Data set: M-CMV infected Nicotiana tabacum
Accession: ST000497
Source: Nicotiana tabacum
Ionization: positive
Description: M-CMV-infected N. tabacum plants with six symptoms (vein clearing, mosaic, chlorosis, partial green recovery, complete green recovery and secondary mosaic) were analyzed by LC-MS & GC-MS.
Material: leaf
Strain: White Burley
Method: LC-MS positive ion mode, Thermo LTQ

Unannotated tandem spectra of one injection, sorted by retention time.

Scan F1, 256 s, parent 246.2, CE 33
mz,intensity
228.2,100
229.2,18
105.9,16
87.9,14
101.9,13
202.2,6
184.1,1

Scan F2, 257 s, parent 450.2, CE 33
mz,intensity
433.4,100

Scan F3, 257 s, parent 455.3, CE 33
mz,intensity
327.3,100
411.3,41
367.4,20
437.6,20
328.4,19
385.3,17
412.3,15
311.3,11
386.5,11
436.6,10
257.1,7
393.4,5
422.6,5
309.2,5

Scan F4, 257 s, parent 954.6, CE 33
mz,intensity
792.5,100
793.7,19
831.6,16
760.5,10
627.3,9
639.4,8
669.4,7
922.7,7
923.6,5
761.5,4
611.4,3
922.0,3
830.8,3
759.9,3

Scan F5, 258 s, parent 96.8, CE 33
mz,intensity
97.0,100
69.0,1

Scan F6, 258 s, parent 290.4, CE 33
mz,intensity
228.2,100
229.2,15
272.3,11
273.3,2

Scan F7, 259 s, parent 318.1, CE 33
mz,intensity
265.2,100
283.3,90
184.9,81
247.2,65
282.6,13
299.2,7
300.2,7
167.2,6
229.0,5
301.2,4
289.4,4
285.2,2
207.1,2
166.6,2

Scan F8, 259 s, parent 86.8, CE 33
mz,intensity
86.9,100
68.9,1

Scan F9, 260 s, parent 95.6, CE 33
mz,intensity
95.9,100
94.8,36

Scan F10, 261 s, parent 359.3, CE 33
mz,intensity
313.3,100
317.3,25
314.3,14
312.3,9
318.3,5
316.3,5
341.3,1

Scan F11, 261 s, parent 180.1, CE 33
mz,intensity
133.0,100
162.9,84
134.0,80
132.0,21
162.0,14
135.1,14
161.0,9
148.0,5
151.1,5
180.2,3
125.0,3
97.0,2
152.0,2
147.1,2

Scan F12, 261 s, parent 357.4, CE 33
mz,intensity
312.4,100
195.1,32
185.0,29
316.3,27
311.3,19
339.3,17
338.4,13
340.4,11
310.2,11
259.2,8
315.5,7
321.1,7
341.4,6
235.8,6

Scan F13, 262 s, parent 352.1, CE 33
mz,intensity
173.0,100
334.7,15
333.4,8
319.1,3
279.2,2
305.3,2
129.1,2
320.2,2
307.3,1
308.3,1
316.3,1
282.2,1
317.2,1

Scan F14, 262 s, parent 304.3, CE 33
mz,intensity
287.0,100
286.4,34
199.3,19
285.5,7
269.1,2
111.1,2
198.7,2
273.2,2
272.2,1
234.3,1
271.2,1
259.0,1
275.4,1

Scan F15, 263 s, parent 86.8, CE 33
mz,intensity
87.0,100
68.8,1

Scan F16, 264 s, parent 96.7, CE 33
mz,intensity
96.9,100
68.9,1
55.0,1
66.9,1

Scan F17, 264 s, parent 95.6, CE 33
mz,intensity
95.9,100
95.0,55

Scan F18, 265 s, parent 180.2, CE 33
mz,intensity
134.1,100
133.0,86
163.0,78
135.1,41
132.0,14
162.0,8
145.0,6
160.9,5
107.1,4
95.1,3
123.0,3
139.0,3
148.0,3
137.1,2

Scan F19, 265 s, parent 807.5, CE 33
mz,intensity
645.4,100
775.5,48
613.5,38
684.4,20
522.3,6
776.5,4
652.4,3
492.4,3
595.3,2
490.4,1
757.3,1
614.5,1
448.4,1
460.4,1

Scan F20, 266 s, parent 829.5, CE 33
mz,intensity
797.4,100
798.5,41
753.6,5
676.4,4
675.4,3
754.7,2

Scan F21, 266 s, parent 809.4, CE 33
mz,intensity
775.6,100
645.5,96
646.5,83
776.5,56
613.5,43
614.5,29
684.5,18
685.5,16
777.6,14
647.6,12
652.5,5
615.5,5
522.4,5
523.5,4

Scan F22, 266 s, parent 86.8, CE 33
mz,intensity
86.9,100
69.0,2

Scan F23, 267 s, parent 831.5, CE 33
mz,intensity
797.5,100
798.5,45
799.5,12

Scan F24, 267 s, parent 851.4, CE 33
mz,intensity
819.5,100
820.5,33
831.5,12
775.5,6
669.5,4
829.6,3
830.7,2
776.4,2
563.5,1

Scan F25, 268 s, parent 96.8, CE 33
mz,intensity
96.9,100
69.0,1

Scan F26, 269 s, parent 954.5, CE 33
mz,intensity
792.5,100
639.4,11
669.4,9
831.7,9
793.6,8
760.4,7
627.5,6
922.6,6
626.9,2
923.5,2
774.5,2
831.0,2
761.6,2
385.2,2

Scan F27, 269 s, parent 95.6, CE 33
mz,intensity
95.9,100
94.9,40

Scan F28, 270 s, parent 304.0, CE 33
mz,intensity
286.8,100
199.1,18
285.3,10
286.1,9
111.1,2
271.1,1
257.2,1
272.1,1
275.2,1
289.0,1

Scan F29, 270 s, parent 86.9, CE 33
mz,intensity
86.9,100
68.8,1

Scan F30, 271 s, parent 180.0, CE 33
mz,intensity
133.0,100
163.0,89
133.9,70
131.8,30
162.2,17
134.9,12
161.0,10
151.0,6
148.0,5
146.9,4
160.2,2
180.1,2
137.0,2
123.0,2

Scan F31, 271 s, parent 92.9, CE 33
mz,intensity
92.9,100
60.9,37
74.6,2
59.6,2
80.9,2

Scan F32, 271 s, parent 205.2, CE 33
mz,intensity
187.1,100
186.1,51
170.0,30
169.0,10
149.1,7
188.1,7
173.0,3
174.0,2
172.0,1
159.1,1
163.1,1

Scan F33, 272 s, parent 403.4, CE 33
mz,intensity
385.3,100
234.1,72
357.2,64
359.3,31
386.3,22
190.1,21
313.2,19
358.3,17
384.5,17
356.4,8
216.1,8
235.2,8
339.2,5
208.2,5

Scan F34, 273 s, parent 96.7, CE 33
mz,intensity
95.9,100
96.9,54

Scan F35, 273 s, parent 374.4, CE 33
mz,intensity
357.0,100
235.0,14
339.0,7
253.2,5
355.3,1

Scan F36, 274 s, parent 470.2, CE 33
mz,intensity
453.3,100

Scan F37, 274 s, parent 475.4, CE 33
mz,intensity
457.5,100
431.3,41
347.1,22
458.5,16
405.4,14
270.7,13
456.7,13
406.5,12
443.6,11
304.0,10
387.3,7
377.5,7
408.0,7
439.2,7

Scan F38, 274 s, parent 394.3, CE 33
mz,intensity
377.0,100
209.1,86
191.2,11

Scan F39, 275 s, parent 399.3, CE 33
mz,intensity
381.3,100
339.4,38
380.0,37
382.2,36
309.2,29
198.3,24
366.5,24
355.5,18
272.2,18
383.5,17
338.2,17
191.0,14
340.1,14
353.2,13

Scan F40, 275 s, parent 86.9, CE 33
mz,intensity
86.8,100
69.0,1
58.9,1
56.9,1
70.1,1

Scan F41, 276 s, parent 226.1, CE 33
mz,intensity
209.2,100

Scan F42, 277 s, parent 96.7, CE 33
mz,intensity
95.8,100
97.0,78

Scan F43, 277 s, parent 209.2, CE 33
mz,intensity
134.0,100
135.0,42
133.1,34
136.1,4

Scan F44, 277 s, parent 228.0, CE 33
mz,intensity
210.1,100
211.1,3

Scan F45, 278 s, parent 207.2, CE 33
mz,intensity
132.9,100
133.9,56
132.0,13
135.0,5
179.1,2
189.1,1

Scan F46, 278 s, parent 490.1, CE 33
mz,intensity
473.3,100

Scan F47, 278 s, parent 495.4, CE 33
mz,intensity
327.3,100
477.4,61
476.6,58
328.3,39
420.2,31
478.5,25
451.6,19
459.5,14
449.4,14
345.4,13
448.3,13
438.1,12
326.6,11
462.5,11

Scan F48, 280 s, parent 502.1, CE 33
mz,intensity
287.3,100
269.2,94
449.3,57
484.3,23
431.4,18
259.4,13
203.3,8
213.3,7
413.3,7
199.3,6
305.1,6
229.1,5
227.2,5
191.1,4

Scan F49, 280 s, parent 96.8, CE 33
mz,intensity
95.8,100
97.0,54

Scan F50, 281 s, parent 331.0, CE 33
mz,intensity
313.2,100
314.3,67
312.3,45
295.3,29
298.1,17
257.2,15
299.3,12
316.3,9
294.6,9
277.4,6
285.3,6
255.0,5
284.6,5
267.1,5

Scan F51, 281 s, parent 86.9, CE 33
mz,intensity
87.0,100
68.9,2

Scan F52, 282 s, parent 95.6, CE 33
mz,intensity
96.0,100
94.9,36

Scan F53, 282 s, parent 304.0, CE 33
mz,intensity
286.7,100
199.1,18
285.3,7
111.0,2
118.0,2
272.1,1
271.1,1
269.3,1
273.1,1
267.5,1

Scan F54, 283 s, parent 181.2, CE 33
mz,intensity
133.9,100
133.0,80
163.1,35
135.0,29
149.0,9
162.2,9
132.0,8
164.1,4
161.0,3
136.0,2
148.0,2
152.0,1
181.0,1

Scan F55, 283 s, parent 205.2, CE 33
mz,intensity
187.0,100
186.0,49
169.9,28
187.9,10
168.9,9
149.0,7
172.8,3
178.0,3
177.3,2
174.2,1
134.0,1
172.0,1

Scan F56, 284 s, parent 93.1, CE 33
mz,intensity
92.9,100
60.8,70
80.9,1
64.9,1

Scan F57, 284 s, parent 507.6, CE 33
mz,intensity
327.4,100
329.4,28
489.5,18
328.4,16
203.1,14
309.4,7
490.5,5
330.4,5
461.4,5
460.4,5
201.0,1
310.4,1

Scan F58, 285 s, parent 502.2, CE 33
mz,intensity
287.1,100
269.3,32
305.2,15
449.2,10
467.1,8
229.3,6
259.2,6
484.4,5
207.1,5
243.2,5
203.1,4
431.4,4
483.3,3
245.2,3

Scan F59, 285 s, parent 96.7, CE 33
mz,intensity
95.9,100
96.8,51

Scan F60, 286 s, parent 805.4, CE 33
mz,intensity
643.4,100
773.6,78
611.4,75
773.0,17
490.4,3
325.1,2
487.3,2
519.4,1
737.5,1
357.2,1
478.3,1
